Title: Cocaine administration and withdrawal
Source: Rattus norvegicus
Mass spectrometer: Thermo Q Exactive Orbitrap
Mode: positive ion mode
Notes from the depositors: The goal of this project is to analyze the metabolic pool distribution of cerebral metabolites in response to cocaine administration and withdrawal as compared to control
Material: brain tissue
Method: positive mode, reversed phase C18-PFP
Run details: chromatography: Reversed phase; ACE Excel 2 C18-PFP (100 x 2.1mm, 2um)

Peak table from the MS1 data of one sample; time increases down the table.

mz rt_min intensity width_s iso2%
782.5 3.35 1.0e5 3 -
794.5 3.35 9.4e4 3 -
635.9 3.35 6.1e4 2 -
278.1 3.35 5.1e4 2 -
813.6 3.35 4.3e4 3 -
141.2 3.35 4.1e4 21 -
123.1 3.35 3.9e4 8 -
280.2 3.35 5.4e4 3 -
876.2 3.36 7.5e4 3 24
701.0 3.36 6.6e4 3 -
818.3 3.36 6.4e4 3 -
967.3 3.36 6.2e4 2 -
702.6 3.36 5.0e4 3 -
174.2 3.36 3.8e4 21 -
788.7 3.36 3.7e4 4 -
350.2 3.36 3.6e4 3 -
924.7 3.37 1.2e5 3 -
197.1 3.37 9.8e4 5 -
707.4 3.37 8.4e4 3 -
911.4 3.37 4.1e4 3 -
265.2 3.37 3.9e4 3 -
684.2 3.37 3.8e4 3 -
967.9 3.37 3.2e4 4 -
683.4 3.37 3.1e4 5 -
838.9 3.38 7.0e4 6 -
752.9 3.38 6.4e4 5 -
214.0 3.38 6.1e4 5 -
378.1 3.38 4.0e4 3 -
644.8 3.38 7.0e4 3 -
839.2 3.38 6.9e4 2 -
841.2 3.38 4.6e4 2 -
795.4 3.38 4.5e4 6 -
859.7 3.39 8.6e4 3 -
896.1 3.39 6.4e4 3 -
948.5 3.39 4.4e4 3 -
899.3 3.40 5.0e4 3 -
768.9 3.40 3.9e4 4 -
921.1 3.40 3.3e4 5 -
546.9 3.41 5.8e4 2 -
292.2 3.41 3.9e4 2 -
983.2 3.41 3.2e4 5 -
176.1 3.41 3.1e4 20 -
184.2 3.42 8.5e4 2 -
244.2 3.42 3.9e4 2 -
847.2 3.42 3.6e4 3 -
739.7 3.42 3.5e4 2 -
831.7 3.43 8.4e4 3 -
372.3 3.43 4.6e4 4 -
355.1 3.43 4.2e4 3 -
831.3 3.43 9.6e4 4 -
119.1 3.43 5.3e4 30 -
377.2 3.43 4.6e4 5 -
952.8 3.44 8.8e4 3 23
901.2 3.44 4.3e4 2 -
959.6 3.44 3.7e4 3 -
175.0 3.44 3.6e4 19 -
931.9 3.44 3.5e4 5 -
828.4 3.44 3.4e4 4 -
923.0 3.44 3.2e4 3 -
830.8 3.45 5.2e4 5 -
919.0 3.45 4.0e4 5 -
918.2 3.45 3.1e4 2 -
469.3 3.45 5.9e4 2 -
725.9 3.45 5.7e4 2 -
719.9 3.45 5.0e4 3 -
933.0 3.45 3.5e4 3 -
980.3 3.45 3.3e4 5 -
621.9 3.45 3.3e4 3 -
675.7 3.45 3.2e4 7 -
725.1 3.46 5.7e4 5 -
258.1 3.46 4.0e4 4 -
208.2 3.46 3.9e4 3 -
622.2 3.46 3.4e4 7 -
870.3 3.47 9.7e4 4 24
804.6 3.47 4.0e4 4 -
652.3 3.47 1.3e5 2 -
318.2 3.47 4.7e4 2 -
327.1 3.47 3.6e4 5 -
976.6 3.47 3.2e4 6 -
352.1 3.48 1.0e5 2 13
882.3 3.48 4.9e4 3 -
449.8 3.49 1.0e5 3 -
166.2 3.49 9.7e4 3 -
310.1 3.49 9.1e4 2 -
657.6 3.49 7.2e4 3 -
607.7 3.49 6.8e4 3 -
424.2 3.49 5.7e4 3 -
704.5 3.49 4.7e4 1 -
311.2 3.49 4.3e4 4 -
726.4 3.49 4.2e4 5 -
809.2 3.49 3.1e4 2 -
445.9 3.49 1.3e5 3 -
738.2 3.49 1.2e5 2 -
377.0 3.49 1.2e5 3 -
604.8 3.49 1.1e5 2 -
884.8 3.49 9.3e4 4 -
384.9 3.49 9.0e4 2 -
658.4 3.49 8.2e4 1 -
447.0 3.49 7.8e4 4 -
415.2 3.49 7.0e4 3 -
425.2 3.49 6.3e4 3 -
314.2 3.49 4.8e4 4 -
800.4 3.49 4.7e4 3 -
313.0 3.49 4.1e4 4 -
748.4 3.49 4.0e4 4 -
797.2 3.49 3.6e4 2 -
240.2 3.49 3.5e4 3 -
417.2 3.49 3.4e4 4 -
468.3 3.49 3.3e4 3 -
696.7 3.49 3.1e4 6 -
136.3 3.50 1.4e5 3 -
602.8 3.50 1.3e5 2 -
603.8 3.50 1.3e5 3 -
314.9 3.50 1.0e5 3 -
605.9 3.50 8.6e4 2 -
884.5 3.50 8.4e4 4 -
133.2 3.50 7.5e4 3 -
580.0 3.50 7.1e4 2 -
606.8 3.50 6.9e4 3 -
776.5 3.50 6.7e4 2 -
270.1 3.50 5.7e4 3 -
578.9 3.50 5.6e4 2 -
615.6 3.50 5.3e4 3 -
468.7 3.50 5.2e4 3 -
687.9 3.50 5.1e4 2 -
692.1 3.50 5.0e4 3 -
316.1 3.50 4.8e4 4 -
935.5 3.50 4.8e4 3 -
918.5 3.50 4.7e4 5 -
775.4 3.50 4.6e4 2 -
701.7 3.50 4.5e4 3 -
611.1 3.50 4.4e4 3 -
297.0 3.50 4.4e4 3 -
434.5 3.50 4.4e4 2 -
565.0 3.50 4.3e4 2 -
996.3 3.50 3.8e4 2 -
242.1 3.50 3.7e4 3 -
817.9 3.50 3.6e4 2 -
755.0 3.50 3.5e4 4 -
655.5 3.50 3.5e4 3 -
741.5 3.50 3.4e4 4 -
841.8 3.50 3.4e4 2 -
363.9 3.50 3.4e4 2 -
89.2 3.50 3.3e4 75 -
939.5 3.50 3.3e4 3 -
317.1 3.50 3.2e4 4 -
600.8 3.50 3.2e4 2 -
978.5 3.50 3.2e4 2 -
749.1 3.50 3.2e4 3 -
347.1 3.50 3.1e4 4 -
299.0 3.50 3.0e4 5 -
179.2 3.51 1.2e5 3 -
255.2 3.51 1.0e5 2 -
382.0 3.51 9.6e4 2 -
202.1 3.51 8.8e4 4 -
152.2 3.51 8.7e4 5 -
593.1 3.51 8.3e4 3 -
331.1 3.51 7.9e4 2 -
766.2 3.51 7.4e4 3 -
241.1 3.51 6.8e4 3 -
883.5 3.51 6.4e4 4 -
427.3 3.51 5.6e4 3 -
436.8 3.51 5.5e4 3 -
632.2 3.51 5.3e4 1 -
215.2 3.51 5.1e4 5 -
376.2 3.51 5.0e4 2 -
764.9 3.51 5.0e4 3 -
683.4 3.51 4.8e4 2 -
744.9 3.51 4.6e4 2 -
312.0 3.51 4.6e4 4 -
298.0 3.51 4.5e4 4 -
691.4 3.51 4.5e4 4 -
610.2 3.51 4.5e4 4 -
564.2 3.51 4.4e4 3 -
829.5 3.51 4.1e4 4 -
296.0 3.51 3.9e4 4 -
895.8 3.51 3.9e4 2 -
475.1 3.51 3.8e4 2 -
717.8 3.51 3.7e4 2 -
438.0 3.51 3.6e4 3 -
861.0 3.51 3.5e4 3 -
428.2 3.51 3.5e4 3 -
613.0 3.51 3.4e4 3 -
467.6 3.51 3.4e4 3 -
332.3 3.51 3.3e4 6 -
948.7 3.51 3.2e4 2 -
448.8 3.52 1.4e5 3 -
250.1 3.52 9.8e4 2 -
920.8 3.52 8.9e4 4 -
423.2 3.52 7.0e4 3 -
447.9 3.52 5.6e4 3 -
750.4 3.52 4.8e4 3 -
445.1 3.52 4.6e4 4 -
426.2 3.52 3.9e4 3 -
602.0 3.52 3.9e4 3 -
906.7 3.52 3.9e4 5 -
414.2 3.52 3.5e4 2 -
319.3 3.52 3.3e4 3 -
214.0 3.52 6.5e4 3 -
588.5 3.52 5.1e4 2 -
289.2 3.52 4.8e4 4 -
953.7 3.52 3.7e4 8 -
422.4 3.52 3.3e4 2 -
260.1 3.53 5.5e4 2 -
913.2 3.53 3.9e4 2 -
350.1 3.53 3.5e4 2 -
674.2 3.53 3.3e4 2 -
710.6 3.54 5.2e4 2 -
117.2 3.54 4.4e4 4 -
218.0 3.54 7.6e4 6 -
718.9 3.54 7.3e4 2 -
696.4 3.55 8.6e4 2 -
348.8 3.55 6.3e4 2 -
687.1 3.55 3.5e4 4 -
416.4 3.56 5.2e4 2 -
329.3 3.56 4.6e4 6 -
817.4 3.56 3.7e4 3 -
903.2 3.56 3.6e4 3 -
917.7 3.56 3.3e4 5 -
390.3 3.57 8.8e4 2 16
261.2 3.57 3.9e4 4 -
399.3 3.57 3.5e4 3 -
824.6 3.58 7.1e4 3 -
970.4 3.58 3.7e4 4 -
842.6 3.58 3.5e4 10 -
224.1 3.59 3.8e4 11 -
714.2 3.59 3.7e4 4 -
209.1 3.59 3.6e4 8 -
378.1 3.59 3.6e4 2 -
343.2 3.60 8.2e4 2 -
95.5 3.60 6.1e4 8 -
787.9 3.60 4.0e4 4 -
344.2 3.60 3.2e4 2 -
306.1 3.61 1.2e5 2 -
204.2 3.61 1.1e5 3 -
304.2 3.61 5.2e4 3 -
889.5 3.61 4.7e4 3 -
372.2 3.61 3.4e4 3 -
868.9 3.61 5.2e4 3 -
837.5 3.61 4.6e4 2 -
888.8 3.61 3.5e4 3 -
832.0 3.62 1.1e5 4 -
693.5 3.62 7.7e4 2 -
740.4 3.62 6.4e4 2 -
892.7 3.62 4.5e4 5 -
875.7 3.62 3.8e4 3 -
839.3 3.62 3.6e4 3 -
371.2 3.62 3.4e4 6 -
369.3 3.62 3.3e4 3 -
362.3 3.62 3.3e4 2 -
853.6 3.63 1.1e5 2 -
852.9 3.63 8.7e4 3 -
905.5 3.63 8.3e4 3 -
839.7 3.63 6.7e4 4 -
438.4 3.63 4.8e4 2 -
745.7 3.63 4.8e4 3 -
824.0 3.63 4.8e4 3 -
922.0 3.63 4.6e4 4 -
688.7 3.63 4.1e4 3 -
749.0 3.63 4.0e4 3 -
720.6 3.63 3.8e4 3 -
898.8 3.63 3.7e4 5 -
844.8 3.63 3.7e4 2 -
831.2 3.63 3.2e4 4 -
828.3 3.63 9.9e4 1 -
906.0 3.63 8.2e4 3 -
921.4 3.63 7.5e4 3 -
893.7 3.63 6.4e4 2 -
377.3 3.63 4.7e4 2 -
131.2 3.63 4.2e4 51 -
928.3 3.63 4.2e4 2 -
951.9 3.63 4.0e4 3 -
864.6 3.63 3.7e4 4 -
923.7 3.63 3.7e4 3 -
886.7 3.63 3.7e4 3 -
859.9 3.63 3.7e4 2 -
993.9 3.63 3.6e4 3 -
90.2 3.64 1.2e5 138 -
913.6 3.64 9.6e4 2 -
891.7 3.64 7.6e4 3 -
717.8 3.64 7.4e4 3 -
916.6 3.64 4.8e4 3 -
898.2 3.64 3.3e4 3 -
843.8 3.64 3.1e4 3 -
813.0 3.65 8.2e4 3 -
683.1 3.65 6.6e4 2 -
162.1 3.65 6.0e4 13 -
273.2 3.65 3.1e4 10 -
980.1 3.65 3.1e4 3 -
682.5 3.66 5.6e4 3 -
849.9 3.66 3.5e4 6 -
518.4 3.66 3.4e4 4 -
394.4 3.66 4.0e4 3 -
818.2 3.66 3.3e4 2 -
392.8 3.68 1.1e5 2 -
784.4 3.68 5.4e4 2 -
384.3 3.68 3.8e4 2 -
207.0 3.68 3.4e4 13 -
460.4 3.68 5.5e4 2 -
403.7 3.68 5.1e4 2 -
352.3 3.69 1.0e5 3 -
540.4 3.69 4.5e4 3 -
999.2 3.70 3.5e4 2 -
940.5 3.70 3.2e4 2 -
121.2 3.71 3.4e4 7 -
901.7 3.71 1.0e5 4 -
382.2 3.71 4.7e4 4 -
913.1 3.72 6.4e4 2 -
144.3 3.72 3.8e4 5 -
143.2 3.72 3.7e4 16 -
746.6 3.72 3.1e4 5 -
786.7 3.72 6.0e4 2 -
416.3 3.72 5.9e4 1 -
312.9 3.72 5.4e4 4 -
868.1 3.72 5.1e4 5 -
827.5 3.72 3.6e4 3 -
298.2 3.73 1.2e5 4 -
414.5 3.73 7.8e4 4 -
787.6 3.73 4.8e4 2 -
482.4 3.73 4.6e4 3 -
933.0 3.73 4.6e4 2 -
318.1 3.73 4.1e4 3 -
311.0 3.73 3.8e4 3 -
190.1 3.73 3.8e4 3 -
711.6 3.73 3.5e4 2 -
432.1 3.73 3.4e4 3 -
417.1 3.73 3.3e4 3 -
806.2 3.73 3.2e4 5 -
319.3 3.73 3.2e4 3 -
805.3 3.73 3.1e4 4 -
172.2 3.74 1.3e5 3 -
429.9 3.74 1.1e5 2 -
490.0 3.74 9.1e4 2 -
414.8 3.74 9.0e4 2 -
359.2 3.74 8.9e4 2 -
415.5 3.74 8.0e4 3 -
407.1 3.74 7.2e4 2 -
998.7 3.74 6.5e4 3 -
395.4 3.74 6.5e4 2 -
882.0 3.74 6.4e4 3 -
828.4 3.74 6.4e4 3 -
409.1 3.74 5.8e4 2 -
829.5 3.74 5.6e4 2 -
431.0 3.74 5.5e4 3 -
363.3 3.74 5.3e4 3 -
399.2 3.74 5.2e4 2 -
406.2 3.74 5.1e4 2 -
401.1 3.74 4.7e4 1 -
400.2 3.74 4.6e4 2 -
312.1 3.74 4.5e4 3 -
373.2 3.74 4.4e4 2 -
290.0 3.74 4.4e4 4 -
396.4 3.74 4.3e4 3 -
426.1 3.74 4.1e4 3 -
408.1 3.74 4.0e4 4 -
833.7 3.74 3.6e4 3 -
410.1 3.74 3.6e4 2 -
865.1 3.74 3.2e4 4 -
423.9 3.75 8.5e4 3 -
805.8 3.75 6.3e4 3 26
345.2 3.75 5.5e4 2 -
362.3 3.75 5.2e4 3 -
330.3 3.75 4.6e4 2 -
942.1 3.75 4.6e4 2 -
346.3 3.75 4.3e4 2 -
866.7 3.75 4.2e4 4 -
872.5 3.75 4.0e4 6 -
383.2 3.75 3.6e4 3 -
562.1 3.75 3.5e4 3 -
712.2 3.75 3.4e4 2 -
377.1 3.75 1.3e5 2 -
361.2 3.75 1.0e5 3 -
376.1 3.75 8.8e4 2 -
179.5 3.75 8.6e4 4 -
379.0 3.75 7.9e4 2 -
360.3 3.75 7.6e4 3 -
926.0 3.75 3.7e4 3 -
859.2 3.75 3.6e4 4 -
794.0 3.75 3.2e4 4 -
920.6 3.75 3.1e4 5 -
931.4 3.76 3.8e4 4 -
832.8 3.76 3.1e4 4 -
986.6 3.76 3.1e4 3 -
185.2 3.77 8.1e4 48 -
95.5 3.77 7.2e4 10 -
276.2 3.77 4.7e4 2 -
925.7 3.77 4.7e4 2 -
960.1 3.77 4.4e4 2 -
927.6 3.77 3.1e4 4 -
676.0 3.77 1.3e5 2 -
584.4 3.77 6.3e4 4 -
874.3 3.77 4.9e4 4 -
909.6 3.77 4.1e4 4 -
905.8 3.77 4.1e4 3 -
954.3 3.77 3.7e4 6 -
963.3 3.77 3.3e4 4 -
873.9 3.78 6.0e4 6 -
900.3 3.78 4.7e4 2 -
275.3 3.78 4.5e4 4 -
375.2 3.78 4.1e4 3 -
